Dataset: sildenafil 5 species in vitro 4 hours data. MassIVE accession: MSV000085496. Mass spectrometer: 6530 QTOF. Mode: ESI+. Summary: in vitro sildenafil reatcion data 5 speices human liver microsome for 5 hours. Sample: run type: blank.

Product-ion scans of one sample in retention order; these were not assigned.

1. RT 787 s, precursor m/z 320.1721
100.047: 1000 / 100.904: 76 / 101.053: 51 / 123.090: 146 / 125.059: 344
136.095: 94 / 138.100: 179 / 138.944: 254 / 138.978: 70 / 142.950: 44
142.971: 44 / 157.035: 175 / 159.893: 226 / 188.912: 138 / 193.858: 262
200.931: 125 / 202.918: 76 / 224.853: 108 / 250.121: 83 / 270.796: 84
270.848: 50 / 306.064: 44

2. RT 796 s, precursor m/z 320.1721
100.045: 1000 / 106.080: 81 / 107.074: 48 / 110.031: 58 / 113.060: 213
122.936: 327 / 122.969: 165 / 125.066: 137 / 140.945: 46 / 143.089: 150
147.901: 122 / 155.899: 52 / 156.967: 98 / 160.903: 79 / 160.934: 72
194.148: 202 / 194.239: 102 / 198.926: 198 / 202.919: 117 / 202.948: 58
266.222: 60 / 302.781: 50

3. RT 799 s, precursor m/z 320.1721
100.048: 103 / 105.071: 350 / 109.971: 154 / 111.047: 155 / 111.100: 79
116.877: 46 / 120.950: 423 / 120.992: 60 / 125.056: 296 / 130.844: 53
140.029: 149 / 140.911: 60 / 145.853: 43 / 152.011: 74 / 166.016: 77
175.030: 43 / 178.952: 181 / 202.906: 1000 / 216.844: 185 / 221.822: 46
231.789: 60 / 244.876: 180 / 270.206: 43 / 277.854: 53 / 284.278: 46
308.729: 56

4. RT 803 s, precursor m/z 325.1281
120.882: 880 / 121.012: 70 / 128.936: 234 / 144.077: 154 / 145.923: 195
146.927: 98 / 148.907: 700 / 164.104: 65 / 179.078: 220 / 187.952: 56
193.946: 339 / 193.995: 144 / 202.908: 1000 / 203.987: 229 / 204.892: 112
206.220: 260 / 208.194: 56 / 215.023: 130 / 224.739: 57 / 233.029: 76
233.930: 56 / 255.114: 196 / 294.872: 54

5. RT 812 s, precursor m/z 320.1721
100.046: 1000 / 100.932: 113 / 101.042: 126 / 109.092: 123 / 116.969: 398
118.094: 135 / 122.946: 107 / 161.998: 58 / 168.956: 389 / 176.138: 48
184.843: 48 / 184.892: 423 / 190.924: 154 / 193.209: 48 / 198.124: 50
198.924: 144 / 202.913: 575 / 207.164: 62 / 208.937: 166 / 220.925: 153
275.842: 49 / 302.141: 48 / 307.719: 77 / 314.766: 60 / 317.863: 59

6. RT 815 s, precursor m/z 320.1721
100.048: 1000 / 100.089: 66 / 101.122: 75 / 112.115: 504 / 115.108: 56
129.939: 234 / 144.917: 172 / 146.101: 142 / 147.121: 348 / 161.030: 104
165.892: 48 / 178.899: 47 / 179.006: 58 / 185.017: 67 / 186.909: 76
189.953: 56 / 198.932: 84 / 202.911: 289 / 209.111: 47 / 210.123: 48
218.991: 297 / 219.043: 95 / 220.921: 846 / 236.211: 47 / 252.741: 57
303.835: 48 / 316.059: 57

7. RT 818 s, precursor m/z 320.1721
100.050: 1000 / 101.056: 183 / 112.015: 199 / 125.057: 134 / 130.959: 139
135.087: 46 / 140.968: 280 / 146.075: 66 / 146.893: 204 / 162.896: 51
162.920: 52 / 180.958: 41 / 184.898: 113 / 199.927: 270 / 228.889: 276
256.821: 146 / 257.828: 128 / 285.810: 51

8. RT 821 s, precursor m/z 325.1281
130.988: 265 / 133.075: 144 / 136.883: 54 / 143.081: 51 / 151.067: 589
164.948: 53 / 171.789: 62 / 172.923: 53 / 184.889: 214 / 185.007: 71
187.863: 222 / 190.790: 51 / 190.847: 66 / 200.924: 153 / 202.911: 1000
202.964: 175 / 205.830: 51 / 217.208: 51 / 218.878: 170 / 227.254: 62
231.148: 118 / 231.972: 133 / 243.070: 51 / 246.864: 529 / 249.896: 106
250.309: 74

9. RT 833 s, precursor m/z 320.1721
100.047: 1000 / 100.098: 71 / 104.930: 47 / 107.998: 45 / 117.019: 99
144.897: 372 / 147.051: 192 / 182.903: 246 / 182.946: 89 / 188.910: 277
198.933: 190 / 202.906: 703 / 212.862: 197 / 212.925: 42 / 222.908: 84
298.303: 43

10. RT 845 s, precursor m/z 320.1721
100.051: 1000 / 101.061: 297 / 114.970: 148 / 117.955: 66 / 129.014: 353
129.067: 61 / 167.036: 156 / 177.935: 46 / 182.908: 165 / 184.895: 191
186.923: 41 / 193.926: 47 / 202.909: 476 / 202.961: 54 / 204.898: 124
238.872: 189

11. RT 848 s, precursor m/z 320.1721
100.048: 1000 / 100.925: 64 / 105.072: 150 / 110.019: 43 / 112.009: 264
120.948: 43 / 121.048: 49 / 123.077: 96 / 135.917: 87 / 146.935: 313
154.078: 214 / 156.901: 117 / 158.917: 305 / 158.989: 44 / 163.963: 142
174.918: 144 / 174.956: 55 / 202.906: 674 / 246.893: 232 / 274.135: 55
301.015: 45 / 303.327: 58

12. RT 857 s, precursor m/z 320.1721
100.046: 1000 / 108.959: 75 / 119.033: 238 / 125.057: 367 / 126.063: 140
129.022: 172 / 139.950: 100 / 140.071: 444 / 140.956: 351 / 148.113: 188
152.905: 269 / 181.111: 65 / 187.052: 86 / 188.810: 54 / 198.931: 163
200.920: 99 / 202.904: 769 / 202.972: 119 / 202.997: 78 / 216.967: 57
218.889: 294 / 219.014: 64 / 257.992: 65

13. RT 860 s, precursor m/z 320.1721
100.047: 1000 / 100.926: 415 / 101.929: 48 / 110.069: 485 / 116.991: 84
122.940: 340 / 125.054: 561 / 125.087: 145 / 127.894: 50 / 141.038: 208
160.891: 303 / 160.944: 136 / 171.083: 58 / 186.913: 253 / 188.916: 257
198.955: 88 / 202.911: 856 / 238.807: 61 / 248.265: 68 / 267.859: 48
277.138: 78 / 279.987: 51 / 284.732: 62 / 308.175: 109

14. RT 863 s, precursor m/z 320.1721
100.049: 1000 / 101.050: 803 / 109.024: 62 / 110.903: 53 / 114.941: 201
120.978: 344 / 125.060: 509 / 126.895: 111 / 128.862: 169 / 149.114: 198
158.076: 231 / 168.965: 188 / 169.909: 379 / 176.784: 73 / 178.901: 214
179.107: 65 / 184.898: 94 / 202.910: 753 / 205.863: 115 / 215.066: 95
216.947: 73 / 254.912: 73 / 281.088: 177 / 306.736: 53

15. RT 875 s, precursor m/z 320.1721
100.047: 1000 / 109.943: 102 / 125.060: 639 / 126.953: 110 / 126.975: 107
132.908: 342 / 137.083: 89 / 140.923: 65 / 140.970: 270 / 145.090: 324
145.130: 77 / 157.960: 69 / 162.091: 489 / 184.909: 56 / 187.879: 271
188.918: 76 / 197.861: 386 / 198.014: 65 / 202.908: 589 / 220.915: 294
244.877: 203 / 244.900: 142 / 251.126: 91 / 260.971: 54 / 309.096: 75
315.327: 64

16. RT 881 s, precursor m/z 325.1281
100.931: 555 / 101.053: 61 / 121.101: 912 / 129.064: 200 / 135.049: 52
135.122: 54 / 148.137: 72 / 152.901: 417 / 172.916: 61 / 177.872: 351
178.888: 250 / 181.080: 214 / 186.858: 276 / 188.905: 153 / 188.934: 73
202.910: 764 / 203.079: 71 / 215.873: 178 / 220.917: 1000 / 220.953: 256
224.082: 52 / 229.173: 52 / 232.876: 189 / 261.157: 54 / 282.878: 247

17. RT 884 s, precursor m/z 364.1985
100.049: 1000 / 101.056: 434 / 109.058: 106 / 121.922: 54 / 136.061: 317
141.081: 58 / 149.835: 58 / 159.083: 529 / 159.148: 77 / 182.941: 67
184.901: 135 / 198.884: 211 / 204.092: 96 / 212.864: 238 / 214.866: 340
220.928: 319 / 242.885: 77 / 260.874: 168 / 291.324: 77 / 296.969: 67
299.175: 51 / 302.913: 83 / 328.017: 67

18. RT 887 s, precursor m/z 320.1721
100.018: 96 / 100.047: 1000 / 101.057: 62 / 102.099: 164 / 103.942: 395
109.099: 345 / 117.013: 287 / 121.081: 143 / 142.848: 51 / 154.990: 208
182.923: 82 / 184.898: 73 / 186.922: 114 / 200.923: 62 / 202.907: 842
203.014: 72 / 260.878: 53 / 280.922: 393 / 315.124: 52

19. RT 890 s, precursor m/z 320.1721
100.047: 1000 / 100.105: 65 / 102.009: 55 / 103.980: 66 / 112.108: 69
116.913: 176 / 118.917: 456 / 125.063: 262 / 126.063: 347 / 126.110: 396
134.036: 379 / 146.037: 344 / 153.005: 249 / 159.155: 55 / 187.178: 65
192.095: 67 / 202.915: 147 / 210.866: 58 / 220.907: 195 / 226.867: 152
232.864: 206 / 233.877: 66 / 240.214: 67 / 241.100: 56 / 243.758: 88
254.026: 56

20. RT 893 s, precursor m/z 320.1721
100.050: 1000 / 100.123: 43 / 105.136: 48 / 111.072: 44 / 113.976: 389
159.895: 161 / 160.926: 204 / 170.919: 240 / 171.117: 444 / 175.912: 51
182.907: 84 / 197.874: 118 / 198.927: 292 / 202.910: 311 / 230.820: 349
231.861: 44

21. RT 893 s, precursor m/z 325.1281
106.039: 136 / 120.025: 396 / 128.871: 188 / 134.960: 1000 / 135.102: 103
135.125: 47 / 136.869: 166 / 153.056: 67 / 170.979: 383 / 184.906: 187
192.883: 72 / 193.124: 52 / 197.007: 43 / 202.907: 961 / 204.882: 70
204.911: 50 / 220.916: 218 / 220.949: 90 / 222.911: 201 / 228.919: 139
269.877: 51 / 280.885: 65 / 292.282: 65

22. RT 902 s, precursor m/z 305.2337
100.088: 58 / 100.930: 123 / 100.967: 452 / 105.072: 742 / 109.100: 1000
112.969: 56 / 122.109: 793 / 122.954: 137 / 132.988: 265 / 133.069: 582
134.965: 333 / 136.063: 67 / 140.957: 213 / 143.015: 353 / 145.015: 73
148.046: 66 / 151.992: 268 / 157.027: 557 / 161.901: 262 / 182.199: 57
189.053: 809 / 214.862: 342 / 214.903: 88 / 217.055: 113 / 289.139: 55
296.999: 55

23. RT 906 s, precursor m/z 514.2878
100.048: 1000 / 101.057: 93 / 102.004: 51 / 113.874: 216 / 128.880: 52
136.075: 163 / 214.063: 167 / 255.753: 72 / 267.063: 62 / 278.812: 99
280.292: 51 / 293.071: 56 / 330.041: 72 / 357.817: 53 / 369.225: 92
372.200: 51 / 376.453: 52 / 387.733: 103 / 402.317: 62 / 405.195: 62
442.255: 61 / 458.497: 83

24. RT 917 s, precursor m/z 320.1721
100.047: 1000 / 100.851: 75 / 102.957: 91 / 106.071: 209 / 109.101: 251
114.991: 113 / 119.090: 113 / 136.055: 40 / 153.034: 94 / 173.019: 100
184.890: 59 / 201.940: 118 / 202.914: 273 / 221.909: 64 / 275.163: 75

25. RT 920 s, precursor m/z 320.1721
100.049: 1000 / 100.105: 40 / 113.963: 64 / 125.057: 216 / 128.049: 145
132.975: 93 / 140.952: 254 / 144.032: 42 / 178.886: 123 / 183.908: 158
253.789: 69

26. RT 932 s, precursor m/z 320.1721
100.046: 1000 / 100.111: 46 / 105.071: 156 / 131.892: 70 / 140.960: 462
146.912: 57 / 151.030: 110 / 151.053: 53 / 152.893: 141 / 152.925: 46
184.912: 186 / 202.916: 177 / 205.788: 40 / 220.927: 145 / 224.904: 63

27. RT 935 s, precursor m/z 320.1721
100.049: 1000 / 125.064: 53 / 134.951: 183 / 136.930: 57 / 140.933: 45
143.031: 62 / 144.951: 184 / 184.897: 226 / 186.905: 147 / 188.931: 96
198.923: 108 / 202.906: 258

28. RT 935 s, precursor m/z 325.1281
103.960: 585 / 113.908: 200 / 130.071: 1000 / 134.962: 513 / 162.924: 402
176.799: 172 / 184.926: 816 / 189.054: 541 / 202.908: 399 / 202.932: 399
204.010: 145 / 212.900: 320 / 220.932: 440 / 232.140: 183 / 247.995: 175
265.727: 142 / 301.793: 142

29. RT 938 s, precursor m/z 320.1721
100.049: 1000 / 100.915: 61 / 101.048: 145 / 121.078: 703 / 123.092: 110
125.068: 91 / 125.895: 60 / 140.955: 237 / 142.972: 70 / 191.804: 53
191.875: 70 / 195.902: 204 / 195.938: 133 / 202.908: 430 / 205.882: 53
215.148: 62 / 218.944: 82 / 218.977: 51 / 219.886: 76 / 219.936: 93
220.917: 367

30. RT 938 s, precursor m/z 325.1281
115.048: 94 / 124.070: 286 / 133.120: 44 / 140.958: 267 / 172.803: 59
186.905: 44 / 186.981: 117 / 192.927: 52 / 202.906: 109 / 214.862: 1000
214.946: 59 / 215.046: 43 / 220.915: 108 / 228.861: 67 / 228.913: 50
249.836: 83

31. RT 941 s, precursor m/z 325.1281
100.920: 132 / 122.944: 238 / 122.965: 121 / 135.040: 149 / 184.893: 132
202.910: 1000 / 220.910: 234

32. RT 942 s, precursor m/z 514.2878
101.045: 1000 / 101.115: 70 / 117.054: 923 / 120.055: 56 / 130.968: 57
133.082: 760 / 143.176: 56 / 147.102: 120 / 161.038: 55 / 214.163: 637
217.044: 305 / 227.020: 67 / 234.130: 243 / 234.197: 81 / 252.095: 55
273.259: 61 / 284.094: 404 / 329.186: 314 / 349.815: 257 / 352.876: 221
394.741: 123 / 394.809: 56

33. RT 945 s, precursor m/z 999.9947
136.057: 150 / 198.012: 49 / 245.235: 1000 / 750.797: 137 / 869.459: 141

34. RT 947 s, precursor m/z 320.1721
100.046: 893 / 100.128: 63 / 101.047: 124 / 101.073: 72 / 101.900: 124
109.064: 580 / 111.962: 603 / 123.082: 118 / 124.968: 131 / 141.072: 1000
144.920: 146 / 149.058: 279 / 158.882: 420 / 168.162: 62 / 174.985: 94
181.128: 67 / 198.923: 135 / 202.916: 238 / 203.120: 83 / 208.243: 62
248.804: 85 / 256.822: 169 / 288.882: 58 / 307.829: 53

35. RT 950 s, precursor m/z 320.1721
100.046: 1000 / 114.063: 562 / 117.957: 106 / 118.081: 380 / 119.023: 160
119.993: 63 / 123.049: 180 / 125.061: 283 / 136.093: 115 / 139.041: 124
144.913: 260 / 161.101: 143 / 162.969: 54 / 172.949: 81 / 190.806: 53
196.773: 45 / 197.861: 408 / 197.941: 74 / 229.035: 53 / 258.826: 229
281.755: 59 / 293.260: 99

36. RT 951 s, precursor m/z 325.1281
105.073: 254 / 107.055: 242 / 109.047: 107 / 112.920: 53 / 113.975: 505
114.008: 111 / 128.971: 53 / 129.951: 244 / 131.086: 337 / 138.821: 53
140.968: 96 / 184.863: 87 / 194.879: 316 / 194.964: 53 / 197.248: 53
202.915: 275 / 207.081: 1000 / 208.020: 53 / 219.874: 56 / 220.916: 730
221.066: 63 / 223.234: 108 / 253.971: 53 / 265.245: 114 / 281.134: 301

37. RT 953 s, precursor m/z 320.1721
100.047: 1000 / 100.123: 57 / 101.049: 198 / 101.937: 58 / 101.970: 50
101.999: 50 / 120.983: 59 / 139.950: 79 / 140.951: 235 / 142.908: 79
144.916: 171 / 150.935: 167 / 159.929: 50 / 179.098: 50 / 180.968: 311
181.072: 44 / 185.948: 43 / 197.861: 109 / 200.926: 152 / 202.916: 495
205.903: 50

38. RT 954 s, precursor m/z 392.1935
111.010: 44 / 117.001: 1000 / 117.072: 70 / 117.134: 112 / 118.904: 46
124.114: 65 / 136.076: 54 / 170.935: 76 / 170.960: 54 / 200.103: 138
218.862: 44 / 231.864: 83 / 287.008: 75

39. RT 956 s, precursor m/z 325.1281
103.961: 85 / 136.870: 78 / 138.949: 157 / 154.976: 182 / 155.003: 55
194.871: 41 / 195.070: 106 / 202.916: 126 / 229.864: 1000 / 230.044: 94

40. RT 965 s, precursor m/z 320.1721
100.046: 1000 / 101.052: 374 / 103.026: 128 / 105.076: 168 / 119.116: 49
125.059: 432 / 131.082: 200 / 140.961: 100 / 144.934: 205 / 144.985: 43
151.916: 57 / 185.211: 50 / 198.851: 49 / 198.927: 140 / 203.767: 93
203.838: 64 / 226.853: 377 / 256.826: 287
